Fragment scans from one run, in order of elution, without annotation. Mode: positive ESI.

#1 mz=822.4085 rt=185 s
Moderate (10-40%)	588.3010, 560.2703, 397.2013, 166.0645, 332.1503, 327.1635, 589.3042, 532.2759, 229.1379, 392.1742
Major (>40%)	326.1613, 263.1253, 197.1095, 169.1125

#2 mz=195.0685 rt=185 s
Minor (<10%)	150.0670, 83.0286, 109.0114, 151.0684, 98.0295, 135.0680, 136.0503, 154.0484, 111.0267, 139.0432
Moderate (10-40%)	195.0680, 110.0441, 123.0164
Major (>40%)	138.0418

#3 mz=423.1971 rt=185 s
Minor (<10%)	205.0785, 84.0499, 70.0318, 189.0560, 136.0513
Moderate (10-40%)	129.0771, 146.0364, 86.0655, 191.0992, 159.0694, 110.0435, 121.0574
Major (>40%)	120.0544, 188.0509

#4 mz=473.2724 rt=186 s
Minor (<10%)	110.0434, 201.1051, 169.1116, 218.1195
Moderate (10-40%)	217.1165, 70.0318, 120.0543, 183.1292, 86.0657, 230.1419, 129.0769, 245.1138, 211.1260
Major (>40%)	229.1383

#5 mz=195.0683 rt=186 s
Minor (<10%)	83.0286, 109.0108, 150.0682, 139.0449, 135.0661, 111.0283, 70.0321, 108.0251, 105.0161, 154.0520
Moderate (10-40%)	195.0681, 110.0433, 123.0162
Major (>40%)	138.0419

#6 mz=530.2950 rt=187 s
Minor (<10%)	284.1268, 120.0544, 156.0619, 302.1380, 183.1293, 217.1164, 274.1423, 376.2146, 128.0639
Moderate (10-40%)	127.0610, 230.1417, 70.0317
Major (>40%)	229.1385, 155.0589

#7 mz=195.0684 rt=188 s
Minor (<10%)	83.0287, 109.0119, 69.0111, 111.0256, 124.0863, 105.0164, 139.0435, 154.0480, 108.0172, 135.0658
Moderate (10-40%)	195.0690, 110.0437, 123.0161
Major (>40%)	138.0416

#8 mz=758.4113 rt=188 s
Moderate (10-40%)	86.0650, 155.0583, 129.0765, 120.0541, 217.1167, 360.1831, 169.1122, 245.1129, 211.1259, 588.3010
Major (>40%)	344.1728, 229.1385, 244.1137, 227.0864

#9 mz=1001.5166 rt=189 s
Minor (<10%)	741.3934, 261.1106, 773.4101, 744.4120, 155.0592
Moderate (10-40%)	365.2103, 229.1388, 337.2132, 772.4072, 230.0974, 595.3281, 530.2943
Major (>40%)	1001.5154, 594.3240

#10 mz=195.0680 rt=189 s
Minor (<10%)	154.0505, 83.0289, 139.0461, 109.0106, 124.0852, 135.0664, 97.0094, 81.0119, 111.0278, 136.0533
Moderate (10-40%)	195.0688, 110.0438, 123.0162
Major (>40%)	138.0416

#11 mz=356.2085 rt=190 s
Moderate (10-40%)	84.0489, 70.0323, 84.0139, 132.0768, 167.1329, 354.1315, 354.1560, 146.0360
Major (>40%)	86.0655, 195.1305, 120.0543, 197.1093, 110.0429, 129.0765

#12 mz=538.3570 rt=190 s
Minor (<10%)	129.0764, 212.1301, 136.0512
Moderate (10-40%)	169.1122, 215.1214, 70.0315, 120.0545, 230.1417, 197.1096, 86.0655, 310.2008
Major (>40%)	229.1383, 211.1263, 183.1293

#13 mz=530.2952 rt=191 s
Minor (<10%)	284.1269, 183.1292, 156.0611, 217.1163, 302.1382, 128.0641, 274.1418, 86.0652
Moderate (10-40%)	230.1417, 70.0315, 120.0544
Major (>40%)	229.1385, 155.0590, 127.0610

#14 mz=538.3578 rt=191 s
Minor (<10%)	310.2007
Moderate (10-40%)	70.0316, 215.1211, 120.0542, 169.1120, 86.0657, 230.1412, 197.1089, 129.0769, 136.0514, 212.1288
Major (>40%)	229.1382, 211.1266, 183.1296

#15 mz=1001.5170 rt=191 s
Minor (<10%)	998.5317, 999.5256, 773.4089, 341.1720
Moderate (10-40%)	594.3232, 365.2102, 229.1384, 337.2135, 772.4030, 595.3276, 230.0972, 244.1148, 261.1092
Major (>40%)	1001.5146

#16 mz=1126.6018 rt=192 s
Minor (<10%)	244.1505, 609.3781, 673.3000, 519.2217, 372.1478, 338.2170, 609.3438, 366.2134, 454.2972, 183.1293
Moderate (10-40%)	608.3756, 365.2103, 337.2141
Major (>40%)	1126.6005

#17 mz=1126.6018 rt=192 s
Minor (<10%)	609.3768, 372.1486, 519.2208, 673.3002, 366.2129, 338.2177, 183.1293, 454.2963, 399.1959
Moderate (10-40%)	365.2105, 608.3767, 337.2141, 244.1507
Major (>40%)	1126.6011

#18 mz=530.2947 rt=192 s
Minor (<10%)	217.1160, 163.0170
Moderate (10-40%)	127.0610, 120.0543, 70.0318, 86.0656, 129.0773, 110.0433, 183.1293, 230.1405, 156.0565, 136.0515
Major (>40%)	229.1381, 155.0588

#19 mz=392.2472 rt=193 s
Minor (<10%)	121.0577, 110.0437, 166.0657, 84.0494, 390.2928, 197.1100, 70.0319, 136.0512, 199.1616, 103.0257
Moderate (10-40%)	86.0655, 233.1487, 129.0769
Major (>40%)	120.0543

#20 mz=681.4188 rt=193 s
Moderate (10-40%)	681.4183, 229.1390, 120.0544, 359.1911, 86.0655, 129.0767, 261.1319, 70.0319, 326.1984, 324.2183, 184.1325
Major (>40%)	211.1268, 358.1885, 183.1293

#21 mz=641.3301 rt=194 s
Minor (<10%)	181.0774, 86.0654
Moderate (10-40%)	211.1266, 330.2076, 217.1165, 70.0318, 245.1124, 538.2995, 425.2112, 184.1322, 453.2087
Major (>40%)	183.1291, 120.0544, 286.1637

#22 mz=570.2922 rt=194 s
Moderate (10-40%)	169.1123, 217.1166, 70.0315, 197.1092, 245.1138, 361.1861, 120.0543, 376.2147, 264.1288, 183.1296, 229.1385
Major (>40%)	263.1252, 360.1830, 473.2714

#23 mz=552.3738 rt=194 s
Moderate (10-40%)	342.2292, 229.1384, 440.2888, 326.1973, 86.0656, 120.0544, 70.0318, 308.1865, 126.0292, 155.0595, 195.0938
Major (>40%)	439.2869, 183.1294, 211.1265

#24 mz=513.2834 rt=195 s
Moderate (10-40%)	217.1154, 211.1270, 244.1133, 342.1695, 511.2486
Major (>40%)	245.0997, 229.1384, 120.0543, 86.0651, 129.0769, 183.1288, 70.0317, 110.0428, 171.1285

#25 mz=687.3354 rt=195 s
Moderate (10-40%)	129.0772, 244.1495, 120.0537, 211.1269, 183.1291, 263.1246, 245.1134, 86.0653, 155.0587, 230.1413, 217.1165
Major (>40%)	685.3691, 229.1384, 360.1830

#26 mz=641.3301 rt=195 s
Minor (<10%)	538.2991, 209.0746, 263.1250
Moderate (10-40%)	211.1265, 70.0315, 330.2073, 217.1159, 245.1127, 86.0659, 184.1319, 229.1385
Major (>40%)	183.1294, 120.0544, 286.1639

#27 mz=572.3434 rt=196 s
Moderate (10-40%)	169.1122, 217.1165, 70.0316, 197.1092, 376.2157, 474.2746, 120.0544, 211.1272, 264.1285, 245.1132, 361.1864
Major (>40%)	263.1253, 360.1826, 473.2718

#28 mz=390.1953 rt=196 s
Minor (<10%)	121.0585, 186.0717, 110.0437, 129.0765, 84.0130, 166.0659, 132.0769, 204.0841, 197.1096, 70.0313, 229.1176
Moderate (10-40%)	86.0654, 231.0965
Major (>40%)	120.0543

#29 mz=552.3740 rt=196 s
Moderate (10-40%)	342.2293, 326.1968, 86.0653, 440.2888, 120.0540, 70.0317, 126.0293, 129.0765, 212.1290, 308.1868
Major (>40%)	439.2863, 183.1292, 211.1263, 229.1383

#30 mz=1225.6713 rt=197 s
Minor (<10%)	609.3793, 244.1510, 217.1165, 852.5046, 454.2984, 471.2188, 399.1958, 366.2125, 618.2930, 183.1293
Moderate (10-40%)	608.3762, 365.2097, 337.2147
Major (>40%)	1225.6697

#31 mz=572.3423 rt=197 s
Moderate (10-40%)	473.2714, 70.0316, 120.0542, 217.1160, 169.1122, 183.1293, 211.1268, 264.1287, 197.1096, 376.2144, 361.1861, 229.1380
Major (>40%)	263.1251, 360.1834

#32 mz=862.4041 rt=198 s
Moderate (10-40%)	169.1125, 471.2192, 443.2243, 197.1098, 264.1282, 858.5200, 600.2651, 327.1651, 229.1381, 70.0313, 859.5151
Major (>40%)	263.1251, 326.1607, 372.1477

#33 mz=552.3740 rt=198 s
Moderate (10-40%)	211.1263, 439.2859, 120.0541, 86.0655, 70.0315, 230.1406, 327.2003, 342.2302, 129.0770, 110.0439, 440.2903
Major (>40%)	229.1385, 326.1971, 183.1291

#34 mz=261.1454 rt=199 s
Minor (<10%)	121.0567, 113.0070, 132.0557, 91.0235, 114.0636, 114.0153, 86.0654, 98.9463, 216.1214, 110.0432
Moderate (10-40%)	188.1240, 103.0261, 105.0414
Major (>40%)	120.0543

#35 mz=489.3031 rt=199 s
Moderate (10-40%)	70.0314, 245.1139, 129.0764, 147.0206, 329.1647, 261.1455, 110.0438, 184.1325, 342.2302
Major (>40%)	183.1295, 120.0541, 86.0655, 217.1160, 211.1267

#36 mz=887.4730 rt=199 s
Minor (<10%)	233.1132
Moderate (10-40%)	337.2143, 481.2804, 772.4045, 183.1289, 627.3496, 366.2110, 211.1275, 261.1095, 155.0586, 252.1189
Major (>40%)	887.4705, 480.2775, 365.2099

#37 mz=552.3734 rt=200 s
Minor (<10%)	324.2177, 70.0317, 552.3734, 212.1293, 86.0654, 184.1328, 342.2289, 306.2065, 439.2861, 126.0294
Moderate (10-40%)	183.1292, 230.1418
Major (>40%)	229.1384, 211.1266

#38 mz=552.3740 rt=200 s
Minor (<10%)	324.2177, 212.1296, 86.0656, 552.3737, 184.1329, 342.2297, 306.2068, 439.2855, 126.0291
Moderate (10-40%)	230.1417, 70.0317
Major (>40%)	229.1386, 211.1267, 183.1295

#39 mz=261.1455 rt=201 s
Minor (<10%)	132.0560, 121.0563, 114.0144, 91.0233, 110.0431, 86.0647, 216.1191, 114.0644, 98.9460
Moderate (10-40%)	188.1239, 103.0253, 105.0412, 113.0076
Major (>40%)	120.0544

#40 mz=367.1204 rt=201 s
Minor (<10%)	117.0065, 146.0367, 159.0700, 89.0081, 136.0228, 110.0432, 86.0662, 120.0537, 146.0074
Moderate (10-40%)	135.0193, 145.0049, 188.0509, 164.0213
Major (>40%)	163.0172

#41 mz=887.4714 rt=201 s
Moderate (10-40%)	337.2138, 229.1385, 383.2208, 552.3736, 211.1266, 183.1293, 627.3491, 481.2798, 772.4050, 261.1089, 120.0540
Major (>40%)	887.4703, 480.2770, 365.2101

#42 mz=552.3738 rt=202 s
Minor (<10%)	324.2174, 212.1297, 86.0655, 552.3730, 184.1325, 342.2291, 306.2065, 126.0293, 439.2856
Moderate (10-40%)	230.1415, 70.0316
Major (>40%)	229.1384, 211.1264, 183.1293

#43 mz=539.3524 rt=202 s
Minor (<10%)	227.1587, 297.1501, 382.2443, 155.0595, 87.0685, 110.0430
Moderate (10-40%)	381.2413, 409.2378, 268.1526, 199.1620, 120.0540, 410.2404
Major (>40%)	86.0653, 296.1481

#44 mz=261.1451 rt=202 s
Minor (<10%)	121.0555, 105.0414, 132.0542, 114.0149, 113.0079, 216.1214, 116.9594
Moderate (10-40%)	188.1230, 98.9456, 103.0255, 110.0428, 86.0657, 91.0236
Major (>40%)	120.0544

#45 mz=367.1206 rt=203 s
Minor (<10%)	120.0540, 129.0775, 146.0371, 117.0067, 84.0500, 86.0657, 70.0316, 179.0971
Moderate (10-40%)	135.0195, 145.0043, 188.0515, 164.0204, 110.0426
Major (>40%)	163.0168

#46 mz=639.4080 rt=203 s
Minor (<10%)	70.0315, 155.0584, 439.2847, 217.1168, 266.0996
Moderate (10-40%)	183.1293, 211.1268, 298.1641, 342.2293, 230.1415, 201.1052, 173.1075, 120.0543
Major (>40%)	229.1383

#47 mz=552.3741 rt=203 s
Minor (<10%)	324.2177, 86.0656, 212.1297, 552.3729, 184.1324, 306.2059, 342.2294, 126.0295, 439.2850
Moderate (10-40%)	230.1414, 70.0316
Major (>40%)	229.1385, 211.1268, 183.1293

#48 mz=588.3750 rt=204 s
Moderate (10-40%)	120.0545, 86.0655, 324.2179, 246.1167, 231.1541, 588.3749, 471.2924, 441.3017, 70.0316
Major (>40%)	245.1135, 217.1165, 183.1293, 211.1266, 358.2039

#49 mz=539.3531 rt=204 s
Minor (<10%)	129.0764, 297.1521, 410.2393, 183.1292, 382.2452, 155.0590, 136.0507
Moderate (10-40%)	296.1478, 381.2415, 409.2366, 120.0541, 268.1516, 199.1616
Major (>40%)	86.0656

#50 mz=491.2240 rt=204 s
Minor (<10%)	129.0770, 110.0429, 249.1120, 70.0310, 161.0372
Moderate (10-40%)	330.1681, 311.1526, 120.0541, 293.1417, 267.1248, 86.0655, 312.1569
Major (>40%)	329.1639, 147.0208

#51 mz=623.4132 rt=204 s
Moderate (10-40%)	477.9859, 183.1291, 558.0151, 282.1685, 393.9638, 455.9822, 475.9904, 211.1262, 230.1417, 413.9705, 185.1086, 415.9665
Major (>40%)	229.1382, 540.0042

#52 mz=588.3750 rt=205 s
Moderate (10-40%)	120.0545, 86.0655, 324.2178, 246.1163, 231.1542, 471.2927, 70.0316, 588.3746, 199.1620
Major (>40%)	245.1134, 217.1166, 183.1293, 211.1267, 358.2035

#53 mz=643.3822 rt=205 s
Moderate (10-40%)	127.0613, 284.1263, 229.1386, 343.2318, 217.1168, 245.1718, 120.0542, 302.1380, 184.1333, 70.0316
Major (>40%)	183.1294, 342.2293, 211.1266, 155.0588

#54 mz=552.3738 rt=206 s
Minor (<10%)	150.0677, 324.2182, 212.1296, 184.1333, 552.3716, 129.0780, 110.0433
Moderate (10-40%)	230.1418, 70.0315, 86.0654, 120.0545
Major (>40%)	229.1386, 211.1266, 183.1292

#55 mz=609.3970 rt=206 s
Minor (<10%)	120.0543, 171.0922, 143.0947, 269.1550, 129.0768, 184.1321, 136.0513
Moderate (10-40%)	183.1293, 268.1524, 211.1261, 230.1414, 70.0320, 86.0662
Major (>40%)	229.1384

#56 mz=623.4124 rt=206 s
Minor (<10%)	541.0065, 282.1686
Moderate (10-40%)	477.9847, 558.0156, 393.9628, 475.9908, 455.9829, 183.1297, 413.9709, 415.9657, 331.9451, 211.1267
Major (>40%)	540.0039, 229.1386

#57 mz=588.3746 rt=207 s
Moderate (10-40%)	120.0543, 263.1250, 86.0655, 70.0316, 246.1168, 324.2172, 231.1548, 471.2919, 588.3738
Major (>40%)	245.1135, 183.1295, 211.1265, 217.1167, 358.2037

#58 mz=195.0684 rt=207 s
Minor (<10%)	83.0288, 139.0435, 109.0124, 125.0448, 137.0472, 152.0703, 81.0132, 154.0492, 153.0821, 70.0311
Moderate (10-40%)	195.0685, 110.0432, 123.0167
Major (>40%)	138.0417

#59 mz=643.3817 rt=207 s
Moderate (10-40%)	120.0542, 127.0613, 229.1382, 284.1277, 86.0650, 302.1374, 70.0317, 217.1152, 343.2321, 184.1317
Major (>40%)	183.1294, 211.1263, 342.2297, 155.0590

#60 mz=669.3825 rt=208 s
Moderate (10-40%)	120.0549, 183.1293, 211.1255, 136.0512, 426.2022, 129.0775, 245.1698, 70.0321, 538.2828
Major (>40%)	86.0657, 425.1970, 397.1998, 312.1075, 229.1386

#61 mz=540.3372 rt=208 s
Minor (<10%)	183.0567, 155.0587, 381.2420, 87.0688, 227.1594, 409.2386, 120.0539, 297.1512, 246.1738
Moderate (10-40%)	245.1709, 296.1485, 199.1623, 268.1520
Major (>40%)	86.0655

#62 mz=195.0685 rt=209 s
Minor (<10%)	137.0470, 152.0719, 83.0287, 109.0120, 139.0440, 153.0795, 69.0109, 125.0436, 109.0487, 154.0521
Moderate (10-40%)	195.0689, 110.0431, 123.0164
Major (>40%)	138.0417

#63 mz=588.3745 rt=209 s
Moderate (10-40%)	120.0541, 86.0652, 229.1386, 358.2030, 70.0315, 264.1283, 246.1148, 129.0771, 324.2181
Major (>40%)	263.1251, 245.1131, 217.1165, 211.1267, 183.1293

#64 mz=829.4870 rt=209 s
Moderate (10-40%)	217.1164, 599.3160, 442.3047, 712.4045, 389.1737, 486.2297, 231.1535
Major (>40%)	441.3021, 211.1264, 183.1292, 324.2179, 242.0984, 829.4843, 361.1782

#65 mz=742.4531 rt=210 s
Moderate (10-40%)	231.1544, 742.4521, 625.3704, 399.1959, 284.1272, 512.2838, 484.2888, 442.3051, 302.1387
Major (>40%)	211.1267, 183.1295, 441.3018, 155.0590, 324.2180

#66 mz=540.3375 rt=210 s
Minor (<10%)	155.0589, 120.0542, 183.0563, 227.1595, 409.2376, 87.0691, 132.0770, 110.0433
Moderate (10-40%)	296.1481, 245.1713, 199.1619, 268.1511, 381.2416
Major (>40%)	86.0655

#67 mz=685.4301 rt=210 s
Minor (<10%)	86.0655
Moderate (10-40%)	217.1165, 324.2179, 231.1541, 455.2602, 342.1719, 685.4277, 212.1292, 442.3046, 246.1163
Major (>40%)	211.1266, 183.1293, 245.1136, 441.3017

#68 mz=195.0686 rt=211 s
Minor (<10%)	125.0446, 83.0294, 137.0461, 139.0617, 109.0119, 139.0444, 152.0718, 69.0107, 153.0801, 124.0373
Moderate (10-40%)	195.0684, 110.0435, 123.0164
Major (>40%)	138.0418

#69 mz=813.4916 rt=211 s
Moderate (10-40%)	696.4099, 231.1542, 442.3056, 470.2346, 555.3293
Major (>40%)	441.3027, 211.1266, 183.1297, 813.4905, 345.1828, 217.1167, 226.1022, 324.2183, 583.3231

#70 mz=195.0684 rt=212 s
Minor (<10%)	83.0295, 137.0453, 139.0460, 125.0448, 109.0127, 111.0271, 153.0798, 154.0483, 70.0315, 151.0630
Moderate (10-40%)	110.0438, 195.0691, 123.0164
Major (>40%)	138.0416

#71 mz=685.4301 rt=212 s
Moderate (10-40%)	229.1387, 324.2182, 342.1711, 231.1543, 455.2606, 360.1826, 685.4293, 86.0656, 212.1292
Major (>40%)	211.1262, 183.1289, 245.1137, 441.3001, 217.1169

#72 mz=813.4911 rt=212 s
Moderate (10-40%)	226.1022, 231.1530, 696.4081, 442.3063, 470.2345, 373.1775
Major (>40%)	211.1264, 441.3015, 183.1291, 217.1163, 813.4882, 345.1822, 324.2178, 583.3214

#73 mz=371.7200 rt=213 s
Moderate (10-40%)	217.1160, 70.0316, 120.0542, 211.1260, 118.0593, 245.1139, 110.0440, 285.1291, 195.1305
Major (>40%)	155.0590, 284.1260, 183.1290, 86.0654, 127.0606

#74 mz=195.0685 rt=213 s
Minor (<10%)	83.0293, 166.0884, 125.0448, 109.0121, 139.0449, 165.0813, 139.0607, 123.0643, 137.0470
Moderate (10-40%)	195.0686, 110.0436, 123.0167, 151.0638
Major (>40%)	138.0416

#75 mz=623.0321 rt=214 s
Minor (<10%)	541.0057, 351.9518, 289.9314, 457.9770
Moderate (10-40%)	477.9857, 558.0153, 475.9902, 393.9640, 455.9838, 413.9711, 415.9657, 331.9440
Major (>40%)	540.0048, 623.0316

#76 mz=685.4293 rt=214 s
Moderate (10-40%)	473.2707, 441.3021, 263.1248, 342.1722, 86.0661, 70.0322, 685.4297
Major (>40%)	211.1258, 183.1295, 245.1131, 229.1387, 217.1172, 360.1831, 120.0544

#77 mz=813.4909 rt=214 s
Moderate (10-40%)	120.0542, 245.1131, 163.0162, 263.1236, 129.0787, 86.0649, 360.1822, 226.1011, 136.0513
Major (>40%)	211.1258, 229.1387, 183.1295, 441.3035, 324.2168

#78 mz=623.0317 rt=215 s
Minor (<10%)	351.9520, 541.0066, 289.9307, 457.9790
Moderate (10-40%)	477.9856, 558.0159, 475.9894, 393.9640, 455.9837, 413.9716, 415.9670, 331.9440
Major (>40%)	540.0043, 623.0314

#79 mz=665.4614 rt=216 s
Minor (<10%)	70.0317, 310.2018
Moderate (10-40%)	183.1292, 211.1261, 86.0654, 451.2866, 227.1585, 324.2171, 338.1981, 230.1415, 199.1621, 439.2865, 423.2899
Major (>40%)	229.1387

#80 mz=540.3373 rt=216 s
Minor (<10%)	381.2418, 70.0322, 110.0437, 129.0765
Moderate (10-40%)	245.1704, 296.1471, 207.0948, 199.1620, 226.1010, 120.0542, 268.1523, 155.0583, 211.1269
Major (>40%)	86.0654

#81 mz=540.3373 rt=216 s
Minor (<10%)	120.0548, 155.0586, 211.1279, 226.1031, 409.2384, 70.0309, 183.1293, 132.0770
Moderate (10-40%)	245.1713, 296.1494, 207.0950, 199.1616, 268.1519
Major (>40%)	86.0655

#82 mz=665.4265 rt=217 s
Moderate (10-40%)	310.2020, 183.1294, 452.2890, 211.1265, 227.1591, 339.2004, 199.1618, 215.1215, 116.0438
Major (>40%)	338.1975, 229.1385, 86.0656, 451.2865, 423.2908

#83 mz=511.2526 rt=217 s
Minor (<10%)	136.0511, 183.1288
Moderate (10-40%)	228.1059, 120.0542, 256.1004, 130.0400, 229.1377, 283.0969, 110.0434, 70.0319, 129.0756, 86.0660
Major (>40%)	227.1015, 255.0985

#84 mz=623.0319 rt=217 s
Minor (<10%)	351.9509, 289.9313, 457.9793
Moderate (10-40%)	558.0148, 393.9637, 475.9893, 455.9822, 413.9712, 415.9659, 331.9442, 541.0060
Major (>40%)	540.0036, 623.0317, 477.9856

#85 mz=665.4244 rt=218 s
Moderate (10-40%)	229.1381, 310.2017, 183.1293, 211.1266, 215.1207, 116.0438, 452.2901, 339.2020, 185.1446, 199.1619
Major (>40%)	86.0658, 338.1976, 451.2864, 423.2914

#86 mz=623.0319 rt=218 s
Minor (<10%)	351.9508, 541.0075, 289.9323, 457.9778
Moderate (10-40%)	477.9853, 558.0149, 475.9907, 393.9633, 455.9836, 413.9707, 415.9663, 331.9434
Major (>40%)	540.0038, 623.0314

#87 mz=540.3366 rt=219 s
Minor (<10%)	70.0318, 183.1295
Moderate (10-40%)	129.0771, 245.1710, 110.0433, 136.0505, 199.1608, 195.0697, 229.1395, 296.1487, 211.1255, 538.2084
Major (>40%)	86.0653, 120.0545

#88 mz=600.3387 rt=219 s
Minor (<10%)	344.1869, 211.1278, 129.0764, 183.1293, 373.1852, 110.0434, 70.0315
Moderate (10-40%)	86.0656, 372.1825, 116.0437, 229.1378, 197.1097, 121.0576
Major (>40%)	120.0543

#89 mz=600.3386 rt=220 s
Minor (<10%)	121.0578, 70.0313, 344.1889, 110.0427, 211.1257
Moderate (10-40%)	229.1388, 86.0653, 372.1834, 116.0440, 197.1105, 129.0776, 183.1303, 225.1074
Major (>40%)	120.0546

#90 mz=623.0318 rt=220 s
Minor (<10%)	351.9512, 541.0068, 289.9316, 457.9795
Moderate (10-40%)	477.9845, 558.0151, 393.9629, 475.9889, 455.9828, 413.9707, 331.9450, 415.9664
Major (>40%)	540.0034, 623.0318

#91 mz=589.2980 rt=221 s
Minor (<10%)	287.0992, 211.1264, 217.1161, 129.0768, 183.1298, 229.1377, 110.0431, 70.0324, 587.3071, 136.0506
Moderate (10-40%)	120.0546, 245.1144, 86.0656
Major (>40%)	589.2968

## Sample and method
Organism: Paenibacillus
Acquired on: impact HD
Study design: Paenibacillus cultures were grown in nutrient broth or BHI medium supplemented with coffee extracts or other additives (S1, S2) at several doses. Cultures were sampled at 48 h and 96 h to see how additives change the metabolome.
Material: bacterial culture extract
Medium: Nutrient Broth
Time: 48 h
Treatment: coffee extract
Data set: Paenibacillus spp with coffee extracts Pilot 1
